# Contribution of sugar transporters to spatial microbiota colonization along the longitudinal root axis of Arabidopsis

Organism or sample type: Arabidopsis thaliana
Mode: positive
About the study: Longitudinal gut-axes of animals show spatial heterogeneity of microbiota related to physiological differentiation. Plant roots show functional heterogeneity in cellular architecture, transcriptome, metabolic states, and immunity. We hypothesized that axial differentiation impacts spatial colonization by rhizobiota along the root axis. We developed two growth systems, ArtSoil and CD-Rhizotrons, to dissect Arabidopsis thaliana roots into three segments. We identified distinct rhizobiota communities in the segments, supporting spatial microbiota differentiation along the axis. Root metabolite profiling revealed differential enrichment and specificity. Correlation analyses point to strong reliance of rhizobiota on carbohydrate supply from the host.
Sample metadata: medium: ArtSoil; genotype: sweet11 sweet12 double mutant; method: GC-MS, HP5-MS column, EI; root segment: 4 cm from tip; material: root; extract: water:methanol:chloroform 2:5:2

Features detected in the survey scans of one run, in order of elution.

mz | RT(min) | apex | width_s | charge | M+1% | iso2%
359.0 | 20.74 | 1.3e3 | 2 | 1 | 36 | -
531.3 | 20.75 | 1.5e3 | 2 | 1 | 40 | -
361.2 | 20.85 | 4.5e3 | 2 | - | - | -
362.1 | 20.85 | 1.9e3 | 2 | - | - | -
204.0 | 20.86 | 6.3e3 | 3 | - | - | -
97.0 | 20.90 | 2.2e3 | 20 | - | - | -
169.0 | 20.93 | 2.9e3 | 2 | - | - | -
315.0 | 20.93 | 1.4e3 | 2 | - | - | -
196.0 | 20.93 | 1.8e3 | 1 | - | - | -
361.1 | 20.94 | 6.4e3 | 1 | 1 | 34 | 21
243.0 | 20.94 | 1.5e3 | 2 | - | - | -
271.1 | 20.94 | 1.5e3 | 2 | - | - | -
156.0 | 20.98 | 1.8e3 | 2 | - | - | -
373.0 | 20.98 | 1.5e3 | 1 | 1 | 41 | -
451.1 | 20.98 | 2.5e3 | 2 | 1 | 45 | 25
389.0 | 20.99 | 1.3e3 | 2 | - | - | -
361.2 | 21.00 | 4.0e3 | 2 | 1 | 39 | -
312.1 | 21.00 | 1.5e3 | 2 | - | - | -
197.0 | 21.05 | 2.2e3 | 2 | - | - | -
169.0 | 21.05 | 2.2e3 | 2 | - | - | -
315.0 | 21.05 | 1.6e3 | 2 | - | - | -
299.0 | 21.05 | 2.2e3 | 2 | 1 | 31 | -
97.0 | 21.06 | 2.3e3 | 6 | - | - | -
295.0 | 21.10 | 1.6e3 | 2 | 1 | 31 | -
221.0 | 21.11 | 3.3e3 | 2 | 1 | 25 | -
215.1 | 21.11 | 2.0e3 | 2 | - | - | -
137.0 | 21.11 | 1.7e3 | 2 | - | - | -
129.0 | 21.11 | 6.2e3 | 2 | - | - | -
213.1 | 21.11 | 5.4e3 | 1 | 1 | 26 | -
112.1 | 21.11 | 3.5e3 | 2 | - | - | -
109.0 | 21.11 | 3.3e3 | 2 | - | - | -
81.1 | 21.11 | 3.2e3 | 2 | - | - | -
113.1 | 21.11 | 3.1e3 | 2 | - | - | -
84.1 | 21.11 | 2.8e3 | 2 | - | - | -
99.1 | 21.11 | 2.2e3 | 2 | - | - | -
172.0 | 21.11 | 2.0e3 | 2 | - | - | -
231.0 | 21.11 | 1.7e3 | 2 | - | - | -
170.1 | 21.11 | 1.7e3 | 2 | - | - | -
185.0 | 21.11 | 1.6e3 | 2 | - | - | -
171.0 | 21.11 | 1.6e3 | 2 | - | - | -
